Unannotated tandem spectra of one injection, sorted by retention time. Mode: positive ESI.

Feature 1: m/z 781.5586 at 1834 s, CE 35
strong (>30%): 764.0159 763.2452 753.9294 737.9921 698.5298 651.2986 637.5584 619.4911 520.4148 501.4788 500.3135
medium (5-30%): 754.7357 745.8445 722.3947 697.4117 686.0135 683.8328 680.1608 621.5555 605.3173 598.7529 597.3829 596.5447 582.5185 566.1995 544.7440 521.6755 519.0483 518.3893 512.4615 503.4703 502.6636 418.9914 377.2723 312.1932 239.2066

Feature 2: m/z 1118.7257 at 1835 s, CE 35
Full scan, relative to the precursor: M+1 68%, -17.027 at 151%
strong (>30%): 1091.6956 956.3182 955.4653 814.4908 396.2646
medium (5-30%): 1085.9636 1064.5231 1034.6445 1018.2231 794.0692 793.4105 781.6386 714.8380 703.4819 682.1052 666.0508 382.6696
weak (<5%): 736.8624

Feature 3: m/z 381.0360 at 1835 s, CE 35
strong (>30%): 312.9575 312.0650

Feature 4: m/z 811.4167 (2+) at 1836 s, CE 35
strong (>30%): 737.4556 736.7949 680.2562
medium (5-30%): 1222.5349 1166.5198 1165.5115 1164.5546 1066.4187 793.8297 788.4903 728.1075 722.9741 680.9901 666.2214
weak (<5%): 1065.3330

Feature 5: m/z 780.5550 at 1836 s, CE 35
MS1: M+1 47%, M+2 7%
strong (>30%): 763.4988 762.1968 688.9805 518.2444 502.5651 500.6004
medium (5-30%): 726.2083 697.3924 678.4153 664.1838 649.6296 630.0786 618.1174 586.2081 561.7231 549.4255 532.1463 520.3125 499.9677 487.2625 373.1605 295.2680

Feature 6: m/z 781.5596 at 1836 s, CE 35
strong (>30%): 763.4031 759.5068 562.7064 520.3049 503.4400 500.3268
medium (5-30%): 764.0605 722.2857 710.1519 702.5682 699.9716 698.4265 694.2148 683.2548 674.3416 665.4330 664.5765 656.7905 620.5596 598.3793 543.6964 521.4793 502.3244 465.3945 425.5039 359.0018
weak (<5%): 501.1652

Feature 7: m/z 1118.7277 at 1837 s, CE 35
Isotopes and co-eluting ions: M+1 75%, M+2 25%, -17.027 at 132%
strong (>30%): 956.2513 794.5914 793.9426
medium (5-30%): 1082.5552 1064.9697 1059.9161 1038.6091 955.3151 954.5841 938.3826 920.5548 809.8702 792.7653 775.4574 703.4030
weak (<5%): 1042.4302 884.1168 882.4098 797.3481 685.3428 672.4053 445.3952

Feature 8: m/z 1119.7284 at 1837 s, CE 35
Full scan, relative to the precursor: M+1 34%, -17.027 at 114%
strong (>30%): 1083.2634 998.1445 957.2629 956.3052 921.4373 818.5596 795.5515 794.5873 793.1468 706.3681 699.0687
medium (5-30%): 1101.4222 943.3948 819.5911 777.4226 679.1652 671.2216 465.3131

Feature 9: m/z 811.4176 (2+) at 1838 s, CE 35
strong (>30%): 737.5036 736.7763 680.4049
medium (5-30%): 1222.5377 1166.5645 1165.5261 1164.5194 1066.4716 802.0600 793.6586 789.0410 788.3273 728.2094 722.8021 666.8525 666.1763
weak (<5%): 1065.4243 794.4225 723.5074

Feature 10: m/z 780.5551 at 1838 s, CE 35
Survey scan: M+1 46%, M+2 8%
strong (>30%): 520.2911 502.4894 500.3490
medium (5-30%): 778.7815 763.5059 762.3596 751.5317 736.2350 728.5479 698.0266 679.4896 669.2938 652.5723 608.3017 606.4895 597.5886 521.1827 518.1955 506.0986 484.9877 473.4805 467.8988 446.0406 442.9869 398.0085 379.3060
weak (<5%): 730.0528 707.7725 492.1691

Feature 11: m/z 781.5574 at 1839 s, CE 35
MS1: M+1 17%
strong (>30%): 763.7001 762.8160 722.4048 707.7616 699.4521 683.7226 583.2574 525.0530 520.9092 519.6099 517.9510 502.4731 425.3771
medium (5-30%): 737.2698 723.5950 708.8262 697.4705 680.6326 604.3533 598.5286 593.1177 569.5844 518.9285 503.3244 501.5468 500.3247 273.2387

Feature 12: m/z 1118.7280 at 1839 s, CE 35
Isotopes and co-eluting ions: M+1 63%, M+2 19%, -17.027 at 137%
strong (>30%): 956.1750 954.8448 794.3736 793.5417
medium (5-30%): 1100.6643 1099.9866 1082.2710 920.4115 860.2552 837.5416 834.1470 818.4904 792.3782 702.3729 522.3799
weak (<5%): 968.2911 956.7841

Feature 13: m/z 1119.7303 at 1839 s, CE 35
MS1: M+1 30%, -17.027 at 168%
strong (>30%): 957.3662 955.4344 795.3258
medium (5-30%): 1083.0564 1065.4060 921.3926 920.2505 909.6466 903.3173 902.5057 885.5924 857.5659 852.1642 817.4510 794.5551 793.1262 706.6064 705.4463 673.5070 656.2844 547.3042 498.5724
weak (<5%): 647.6241

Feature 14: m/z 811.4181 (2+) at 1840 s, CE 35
strong (>30%): 736.9622 680.2255
medium (5-30%): 1222.5839 1166.5142 1165.5366 1164.4340 1066.5415 793.6379 788.2842 722.7485 681.0059 666.1545
weak (<5%): 788.9423 737.9650 728.3121

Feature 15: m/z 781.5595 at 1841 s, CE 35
strong (>30%): 763.8621 763.2314 651.6029 589.3900 570.2402 539.4859 521.2712 518.7392 502.4995 501.2939 500.4198 439.3925
medium (5-30%): 764.6962 716.9712 703.5842 698.5663 669.5422 653.8478 648.4172 637.3400 583.3797 572.5267 520.4005 503.3741 497.4286 495.2239 442.3187 437.3526 425.1255 421.4410

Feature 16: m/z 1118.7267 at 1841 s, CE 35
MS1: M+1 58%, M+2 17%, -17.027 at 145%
strong (>30%): 956.2714 794.4347
medium (5-30%): 1100.4069 1082.3212 955.3982 954.7352 920.4657 902.4713 867.0892 836.2092 793.1439 785.4660 758.4839
weak (<5%): 934.9279 795.3928 776.6730 728.2816 704.3301

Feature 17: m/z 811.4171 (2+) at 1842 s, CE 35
strong (>30%): 736.7614 680.5424
medium (5-30%): 1222.5227 1166.5020 1165.4496 1164.5089 1066.4897 1065.4972 793.7263 788.5438 737.4357 722.9456 679.9183 666.2618
weak (<5%): 728.1485

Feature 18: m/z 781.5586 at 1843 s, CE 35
strong (>30%): 765.3867 763.3900 699.7299 693.2050 675.0412 598.4666 559.5251 544.6018 521.5222 518.7535 503.5885 502.3466 501.1667 500.2000 395.6548
medium (5-30%): 753.3742 722.2047 703.5137 694.0342 601.4515 533.6107 520.5126 519.3978 469.2047 467.1072 407.7731

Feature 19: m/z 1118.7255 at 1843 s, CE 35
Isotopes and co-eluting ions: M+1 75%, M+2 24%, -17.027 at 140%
strong (>30%): 956.2394 794.3161
medium (5-30%): 1100.2686 955.3663 793.2253 705.3586

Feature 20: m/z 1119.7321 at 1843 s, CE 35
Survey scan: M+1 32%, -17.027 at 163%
strong (>30%): 957.3643 956.7010 795.3671 794.3473
medium (5-30%): 1101.2782 1083.3525 955.2985 939.5353 927.3372 920.1847 903.5878 885.3793 835.6378 792.9901 706.5580 705.3446 683.3101 674.8745 642.3336 393.0690
weak (<5%): 1113.6477 999.2317 902.5884 629.5598 610.4818 332.3053

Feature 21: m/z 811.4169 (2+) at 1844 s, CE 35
strong (>30%): 736.9297 680.2574
medium (5-30%): 1222.5186 1165.5623 1164.4592 788.5034 722.9297 680.9315 666.1448
weak (<5%): 793.7047

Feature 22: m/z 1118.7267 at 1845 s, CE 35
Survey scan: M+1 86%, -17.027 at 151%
strong (>30%): 956.4584 794.4764
medium (5-30%): 1064.4215 955.6342 938.5156 920.3358 902.5203 836.4071 818.5476 793.7484 792.8878 705.4080
weak (<5%): 704.6814

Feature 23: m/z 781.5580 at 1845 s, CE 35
strong (>30%): 763.7370 732.9895 722.5233 521.6174 519.4044 501.4402 500.4292
medium (5-30%): 764.4820 739.3362 738.0689 735.5775 709.3404 703.6736 683.7904 682.5578 616.4026 607.3896 553.5794 503.5132 502.4119 453.4095 425.1342 345.1463 338.2625 308.2404 227.0625
weak (<5%): 518.4345

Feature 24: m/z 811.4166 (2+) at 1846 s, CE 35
strong (>30%): 736.9776 680.2386
medium (5-30%): 1222.5220 1165.5239 1164.5339 793.8862 788.5882 722.8268 680.9923 666.1498
weak (<5%): 1066.4807 728.4031 723.4704 666.9866

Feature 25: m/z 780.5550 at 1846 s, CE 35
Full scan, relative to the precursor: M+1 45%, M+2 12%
strong (>30%): 751.4456 520.3281 518.4025 502.4414 500.4772
medium (5-30%): 762.2896 736.6850 720.5019 717.4879 697.4402 666.9584 663.5241 662.6086 619.1768 618.1514 603.3970 509.3428 428.3104 396.3417 314.3263
weak (<5%): 698.3636 577.4083

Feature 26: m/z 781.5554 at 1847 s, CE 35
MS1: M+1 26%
strong (>30%): 762.8690 703.2786 698.3124 683.7337 619.1118 610.1850 518.2701 503.5369 502.3933 501.5265 500.5023
medium (5-30%): 764.1644 753.5821 746.3195 745.0313 737.6794 737.0441 681.1501 664.2947 650.2822 636.2843 597.9839 570.3583 551.7908 521.4478 520.3806 519.4149 451.4723 442.8261 403.2308 373.0898
weak (<5%): 541.3810

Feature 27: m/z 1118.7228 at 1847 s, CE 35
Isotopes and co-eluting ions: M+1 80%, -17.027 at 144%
strong (>30%): 956.3433 794.3218
medium (5-30%): 1082.3330 955.4044 920.5525 884.4740 793.1388 776.2795 705.3821 673.4001

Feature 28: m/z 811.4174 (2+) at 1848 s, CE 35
strong (>30%): 737.1600 680.2281
medium (5-30%): 1222.5259 1166.5636 1165.4808 1164.4590 1066.4801 793.7255 788.4840 736.4354 728.1288 722.9491 680.8897 666.2874
weak (<5%): 1065.3781

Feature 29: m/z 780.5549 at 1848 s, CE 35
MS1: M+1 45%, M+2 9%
strong (>30%): 763.5079 722.6288 697.3958 595.5096 520.4343 518.8585 502.3445 500.2881
medium (5-30%): 762.5369 736.1017 726.3359 700.9982 699.5695 648.1056 608.0511 597.6557 514.2783 493.5545 457.4553 323.1529 314.6707 303.3766
weak (<5%): 698.4165

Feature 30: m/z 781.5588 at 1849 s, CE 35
strong (>30%): 763.4553 737.5775 707.7792 698.3216 674.5431 640.4048 572.2289 500.1389 367.3816
medium (5-30%): 745.6190 703.2263 692.4569 690.8779 683.4781 608.4095 598.4713 584.3085 583.3239 581.5789 565.2518 520.2865 519.2396 503.2761 502.2457 484.8326 425.2363 345.2614 337.3162 332.1470

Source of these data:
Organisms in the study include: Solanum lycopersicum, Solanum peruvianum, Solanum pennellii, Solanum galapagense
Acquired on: LTQ-FT (Thermo Fisher Scientific)
This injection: organism: Solanum lycopersicum; cultivar: Furikoma; tissue: fruit
Title: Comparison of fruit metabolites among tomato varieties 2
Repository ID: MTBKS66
